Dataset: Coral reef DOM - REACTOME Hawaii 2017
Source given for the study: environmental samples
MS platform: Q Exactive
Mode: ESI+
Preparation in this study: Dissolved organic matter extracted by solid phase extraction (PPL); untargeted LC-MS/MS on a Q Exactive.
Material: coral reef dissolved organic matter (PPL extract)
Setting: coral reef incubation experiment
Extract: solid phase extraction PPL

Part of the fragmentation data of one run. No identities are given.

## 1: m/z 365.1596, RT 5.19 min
157.1011 [27%] | 173.0965 [35%] | 185.0959 [34%] | 199.1115 [33%] | 203.1066 [28%] | 213.1269 [29%] | 215.1066 [29%] | 241.1224 [41%] | 245.1171 [29%] | 255.1382 [53%] | 259.1317 [33%] | 273.1135 [32%] | 273.1494 [42%] | 283.1330 [54%] | 287.1287 [33%] | 301.1429 [85%] | 305.1390 [32%] | 319.1544 [54%] | 329.1378 [70%] | 347.1133 [40%] | 347.1506 [72%] | 365.1624 [100%]

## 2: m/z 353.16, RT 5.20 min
171.1171 [28%] | 173.0966 [31%] | 185.1329 [43%] | 187.1115 [37%] | 201.0912 [31%] | 215.1065 [31%] | 229.1216 [40%] | 243.1381 [43%] | 247.1318 [39%] | 257.1172 [30%] | 261.1098 [29%] | 271.1324 [63%] | 275.1283 [35%] | 289.1070 [38%] | 289.1427 [84%] | 299.1272 [32%] | 307.1166 [32%] | 307.1539 [45%] | 317.1381 [76%] | 335.1126 [38%] | 335.1493 [100%] | 353.1579 [76%]

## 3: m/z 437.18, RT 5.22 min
89.0597 [80%] | 109.0647 [48%] | 133.0858 [45%] | 173.0961 [51%] | 183.1170 [49%] | 211.1118 [53%] | 253.1217 [51%] | 267.1378 [57%] | 309.1479 [53%] | 313.1428 [64%] | 327.1208 [54%] | 327.1584 [48%] | 341.1390 [54%] | 355.1570 [71%] | 359.1504 [63%] | 373.1269 [62%] | 373.1659 [68%] | 391.1368 [52%] | 391.1762 [48%] | 401.1623 [100%] | 419.1306 [51%] | 419.1792 [97%]

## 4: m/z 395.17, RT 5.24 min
173.0958 [43%] | 185.0966 [39%] | 187.1111 [40%] | 199.1112 [41%] | 215.1071 [38%] | 225.1276 [39%] | 253.1215 [45%] | 271.1327 [69%] | 285.1122 [40%] | 285.1485 [49%] | 299.1274 [43%] | 303.1221 [44%] | 303.1581 [50%] | 313.1423 [83%] | 317.1384 [49%] | 331.1167 [39%] | 331.1537 [100%] | 341.1388 [39%] | 349.1305 [41%] | 349.1636 [44%] | 359.1494 [82%] | 377.1632 [91%]

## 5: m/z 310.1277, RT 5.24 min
97.0647 [2%] | 113.0595 [3%] | 124.0757 [3%] | 125.0595 [2%] | 152.0704 [9%] | 190.1224 [4%] | 192.1378 [5%] | 218.1168 [6%] | 220.1332 [11%] | 229.1226 [2%] | 236.1280 [42%] | 246.1161 [2%] | 247.1326 [2%] | 248.1277 [2%] | 264.1228 [35%] | 264.8680 [2%] | 266.1388 [6%] | 275.1278 [4%] | 292.1175 [18%] | 292.1552 [4%] | 293.1368 [4%] | 310.1279 [100%]

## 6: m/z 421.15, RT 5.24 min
109.0645 [14%] | 147.0802 [13%] | 171.1172 [13%] | 237.1269 [12%] | 241.1230 [15%] | 265.1218 [15%] | 283.1328 [14%] | 297.1117 [15%] | 297.1483 [16%] | 311.1274 [19%] | 315.1216 [14%] | 329.1374 [17%] | 339.1222 [12%] | 339.1590 [19%] | 357.1349 [21%] | 357.1699 [20%] | 375.1402 [22%] | 385.1240 [20%] | 385.1659 [17%] | 403.1424 [40%] | 403.1825 [20%] | 421.1477 [100%]

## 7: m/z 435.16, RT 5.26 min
119.0855 [2%] | 121.0648 [3%] | 147.0439 [14%] | 153.0183 [22%] | 163.0758 [2%] | 171.0285 [3%] | 197.0966 [2%] | 273.0754 [100%] | 283.1318 [2%] | 297.1480 [3%] | 311.1268 [3%] | 325.1419 [4%] | 327.1579 [2%] | 343.1561 [4%] | 353.1384 [3%] | 357.1335 [3%] | 371.1491 [5%] | 375.1444 [2%] | 389.1615 [4%] | 399.1360 [4%] | 399.1825 [3%] | 417.1536 [8%]

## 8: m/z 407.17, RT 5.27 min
89.0597 [100%] | 133.0858 [50%] | 157.1013 [16%] | 169.1012 [17%] | 173.0964 [15%] | 183.1169 [17%] | 215.1069 [16%] | 227.1061 [19%] | 241.1224 [19%] | 255.1385 [20%] | 283.1322 [25%] | 297.1477 [20%] | 325.1432 [28%] | 329.1391 [15%] | 343.1550 [45%] | 347.1516 [15%] | 361.1669 [26%] | 371.1495 [33%] | 375.1513 [18%] | 389.1224 [18%] | 389.1629 [44%] | 407.1708 [79%]

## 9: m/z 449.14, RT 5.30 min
85.0285 [29%] | 95.0491 [20%] | 145.1012 [20%] | 147.0803 [11%] | 177.0543 [47%] | 195.0288 [61%] | 219.0289 [22%] | 245.0446 [44%] | 263.0546 [63%] | 265.1216 [20%] | 283.0965 [12%] | 303.0874 [41%] | 325.1439 [23%] | 367.1550 [25%] | 371.1490 [22%] | 385.1658 [30%] | 403.1395 [23%] | 413.1602 [28%] | 431.1319 [31%] | 431.1821 [38%] | 447.3477 [40%] | 449.1408 [100%]

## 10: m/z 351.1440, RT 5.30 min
157.1013 [19%] | 159.0809 [15%] | 171.1169 [17%] | 187.1119 [17%] | 203.1061 [16%] | 213.1266 [17%] | 227.1071 [21%] | 231.1013 [16%] | 241.1223 [26%] | 245.1161 [16%] | 259.1327 [21%] | 269.1175 [15%] | 269.1519 [16%] | 273.1114 [18%] | 287.1282 [30%] | 287.1633 [16%] | 305.1376 [34%] | 315.1220 [23%] | 315.1580 [21%] | 333.1333 [48%] | 333.1707 [20%] | 351.1437 [100%]

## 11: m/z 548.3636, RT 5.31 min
81.0700 [18%] | 83.0857 [3%] | 87.0441 [18%] | 89.0597 [100%] | 99.0804 [37%] | 107.0704 [4%] | 131.0705 [4%] | 133.0858 [67%] | 143.1067 [24%] | 151.0963 [3%] | 177.1122 [18%] | 187.1328 [17%] | 195.1219 [3%] | 221.1380 [3%] | 231.1591 [4%] | 239.1493 [6%] | 249.1690 [3%] | 283.1748 [5%] | 293.1959 [2%] | 447.3486 [6%] | 448.3527 [2%] | 531.3375 [22%]

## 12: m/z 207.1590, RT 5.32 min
83.0857 [6%] | 89.0597 [100%] | 101.0961 [12%] | 107.0703 [4%] | 131.1066 [2%] | 133.0859 [14%] | 145.1222 [3%] | 151.0965 [9%] | 161.0963 [2%]

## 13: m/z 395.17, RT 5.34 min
187.1123 [40%] | 203.1070 [42%] | 215.1067 [42%] | 225.1270 [42%] | 243.1374 [56%] | 253.1226 [39%] | 257.1168 [39%] | 271.1324 [53%] | 285.1121 [40%] | 285.1478 [66%] | 289.1425 [43%] | 299.1269 [41%] | 303.1580 [41%] | 313.1426 [88%] | 317.1384 [47%] | 331.1175 [40%] | 331.1534 [100%] | 341.1390 [46%] | 349.1673 [38%] | 359.1487 [82%] | 377.1160 [42%] | 377.1599 [93%]

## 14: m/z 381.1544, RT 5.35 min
171.1165 [35%] | 173.0962 [39%] | 187.1122 [35%] | 211.1113 [41%] | 215.1067 [47%] | 229.1214 [46%] | 243.1382 [43%] | 257.1169 [50%] | 271.1325 [50%] | 275.1279 [44%] | 285.1118 [39%] | 289.1431 [54%] | 299.1273 [62%] | 303.1226 [47%] | 317.1384 [86%] | 317.1744 [37%] | 335.1493 [55%] | 345.1327 [55%] | 345.1701 [61%] | 363.1437 [100%] | 363.1827 [47%] | 381.1513 [89%]

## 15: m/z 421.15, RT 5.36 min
213.0909 [14%] | 223.1120 [17%] | 243.1014 [14%] | 255.1382 [18%] | 269.1178 [16%] | 297.1114 [14%] | 297.1475 [15%] | 311.1269 [24%] | 311.1642 [18%] | 315.1234 [15%] | 325.1444 [15%] | 329.1380 [19%] | 339.1597 [23%] | 357.1361 [20%] | 357.1718 [27%] | 375.1410 [20%] | 375.1827 [16%] | 385.1271 [14%] | 385.1701 [24%] | 403.1303 [23%] | 403.1860 [26%] | 421.1475 [100%]

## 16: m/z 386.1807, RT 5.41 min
87.0805 [21%] | 89.0597 [100%] | 131.1066 [30%] | 133.0859 [41%] | 175.1333 [12%] | 177.1119 [13%] | 245.1170 [13%] | 259.1327 [15%] | 263.1274 [12%] | 273.1114 [10%] | 277.1423 [13%] | 287.1278 [17%] | 291.1217 [13%] | 305.1379 [38%] | 323.1488 [26%] | 333.1328 [23%] | 333.1697 [11%] | 337.1282 [13%] | 351.1437 [47%] | 351.1813 [11%] | 369.1541 [26%] | 369.2483 [20%]

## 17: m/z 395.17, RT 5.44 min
83.0495 [33%] | 157.1015 [33%] | 171.1165 [31%] | 215.1070 [34%] | 225.1275 [33%] | 227.1066 [32%] | 229.1209 [43%] | 243.1389 [42%] | 253.1229 [39%] | 271.1325 [62%] | 285.1479 [53%] | 289.1430 [42%] | 299.1271 [47%] | 303.1213 [39%] | 303.1588 [38%] | 313.1426 [61%] | 317.1383 [39%] | 331.1537 [100%] | 341.1388 [34%] | 349.1656 [48%] | 359.1486 [77%] | 377.1617 [90%]

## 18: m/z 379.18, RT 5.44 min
107.0855 [36%] | 119.0854 [37%] | 157.1012 [40%] | 213.1269 [37%] | 227.1067 [46%] | 229.1219 [36%] | 241.1222 [56%] | 255.1360 [42%] | 269.1180 [46%] | 269.1515 [43%] | 273.1126 [50%] | 287.1275 [60%] | 297.1480 [53%] | 315.1227 [67%] | 315.1590 [77%] | 325.1425 [37%] | 333.1335 [64%] | 333.1700 [48%] | 343.1547 [65%] | 361.1287 [75%] | 361.1668 [93%] | 379.1777 [100%]

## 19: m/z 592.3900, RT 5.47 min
81.0700 [14%] | 83.0856 [3%] | 87.0441 [16%] | 89.0597 [100%] | 99.0804 [26%] | 113.0961 [3%] | 131.0703 [5%] | 133.0859 [86%] | 143.1067 [19%] | 151.0965 [4%] | 177.1122 [20%] | 187.1328 [12%] | 195.1228 [5%] | 231.1590 [7%] | 239.1482 [4%] | 275.1847 [3%] | 283.1743 [2%] | 293.1951 [2%] | 337.2218 [3%] | 381.2507 [2%] | 447.3462 [6%] | 575.3644 [11%]

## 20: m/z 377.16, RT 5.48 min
157.1010 [17%] | 169.1012 [17%] | 195.1170 [16%] | 199.1116 [17%] | 211.1119 [16%] | 225.1280 [23%] | 227.1433 [15%] | 229.1212 [21%] | 243.1380 [16%] | 253.1222 [20%] | 267.1377 [21%] | 271.1325 [25%] | 285.1489 [25%] | 295.1327 [17%] | 299.0997 [15%] | 299.1288 [15%] | 313.1429 [45%] | 331.1538 [39%] | 341.1393 [30%] | 359.1176 [23%] | 359.1496 [39%] | 377.1593 [100%]

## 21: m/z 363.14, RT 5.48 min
109.0648 [22%] | 157.1014 [22%] | 171.1169 [23%] | 183.1174 [23%] | 187.1118 [21%] | 211.1111 [28%] | 213.1274 [21%] | 215.1071 [23%] | 229.1224 [24%] | 243.1377 [23%] | 253.1233 [22%] | 271.1324 [33%] | 281.1526 [20%] | 299.1274 [51%] | 299.1637 [41%] | 317.1379 [49%] | 317.1747 [24%] | 327.1216 [25%] | 327.1590 [26%] | 345.1326 [49%] | 345.1718 [39%] | 363.1426 [100%]

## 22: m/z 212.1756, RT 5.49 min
109.1005 [1%] | 110.0956 [2%] | 149.0592 [2%] | 152.1434 [43%] | 170.1539 [100%] | 194.1166 [4%] | 194.1661 [1%] | 212.1758 [81%]

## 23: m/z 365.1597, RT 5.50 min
145.1011 [25%] | 157.1011 [34%] | 161.0959 [22%] | 173.0958 [24%] | 187.1121 [27%] | 199.1122 [29%] | 213.1276 [25%] | 227.1077 [25%] | 231.1382 [26%] | 241.1214 [39%] | 255.1379 [40%] | 259.1327 [33%] | 273.1486 [33%] | 283.1327 [38%] | 287.1283 [24%] | 301.1431 [70%] | 305.1371 [31%] | 319.1171 [25%] | 319.1548 [51%] | 329.1379 [51%] | 347.1500 [80%] | 365.1600 [100%]

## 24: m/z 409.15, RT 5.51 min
119.0855 [52%] | 215.1072 [58%] | 241.1225 [43%] | 257.1175 [42%] | 267.1376 [43%] | 271.1330 [44%] | 285.1118 [55%] | 285.1476 [45%] | 299.1270 [48%] | 303.1212 [44%] | 317.1382 [54%] | 327.1588 [82%] | 331.1207 [52%] | 331.1533 [52%] | 345.1337 [100%] | 345.1710 [64%] | 355.1526 [50%] | 363.1446 [77%] | 373.1246 [67%] | 373.1666 [64%] | 391.1392 [74%] | 391.1815 [68%]

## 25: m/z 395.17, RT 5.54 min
157.1015 [38%] | 171.1171 [45%] | 213.1273 [39%] | 215.1071 [45%] | 225.1281 [45%] | 229.1222 [44%] | 243.1374 [40%] | 257.1158 [48%] | 267.1375 [41%] | 271.1326 [59%] | 285.1480 [62%] | 299.1275 [48%] | 303.1226 [44%] | 303.1578 [39%] | 313.1429 [93%] | 317.1384 [55%] | 331.1545 [87%] | 341.1382 [38%] | 349.1646 [61%] | 359.1491 [82%] | 377.1603 [100%] | 395.1730 [88%]

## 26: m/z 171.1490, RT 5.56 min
83.0856 [12%] | 89.0709 [75%] | 171.1490 [100%]

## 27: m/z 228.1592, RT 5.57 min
81.0700 [4%] | 83.0857 [5%] | 91.0541 [2%] | 95.0490 [2%] | 100.0756 [16%] | 100.1119 [6%] | 105.0697 [3%] | 111.0440 [14%] | 119.0854 [4%] | 123.1166 [3%] | 128.0706 [42%] | 140.1179 [3%] | 147.1169 [22%] | 154.1336 [3%] | 157.1011 [4%] | 165.1274 [9%] | 175.1116 [6%] | 182.1539 [33%] | 193.1225 [4%] | 210.1489 [100%] | 211.1321 [4%] | 228.1589 [12%]

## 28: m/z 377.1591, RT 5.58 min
119.0856 [17%] | 145.1015 [15%] | 157.1011 [15%] | 171.1171 [15%] | 201.0910 [15%] | 215.1066 [19%] | 225.1280 [17%] | 229.1225 [16%] | 253.1221 [31%] | 267.1375 [19%] | 269.1538 [16%] | 271.1332 [24%] | 285.1480 [35%] | 295.1313 [24%] | 299.1279 [22%] | 313.1428 [45%] | 317.1393 [16%] | 331.1545 [34%] | 341.1385 [31%] | 359.1495 [51%] | 359.1889 [15%] | 377.1596 [100%]

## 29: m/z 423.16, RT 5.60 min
215.1069 [28%] | 225.1275 [28%] | 229.1221 [33%] | 241.1221 [28%] | 253.1219 [32%] | 257.1161 [29%] | 271.1319 [29%] | 285.1466 [28%] | 299.1267 [39%] | 299.1635 [28%] | 313.1427 [46%] | 317.1384 [32%] | 327.1224 [32%] | 331.1535 [32%] | 341.1423 [36%] | 341.1695 [35%] | 345.1331 [45%] | 359.1492 [55%] | 377.1606 [29%] | 387.1396 [48%] | 405.1528 [69%] | 423.1612 [100%]

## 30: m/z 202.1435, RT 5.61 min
79.0543 [7%] | 81.0699 [3%] | 83.0855 [10%] | 86.0600 [1%] | 93.0697 [4%] | 97.1010 [34%] | 100.1119 [1%] | 107.0854 [30%] | 109.1010 [2%] | 111.0802 [2%] | 117.0696 [1%] | 124.1119 [10%] | 125.0959 [50%] | 135.0802 [26%] | 142.1225 [14%] | 152.1068 [10%] | 153.0908 [22%] | 157.1221 [2%] | 170.1173 [100%] | 171.1013 [3%] | 188.1278 [1%]
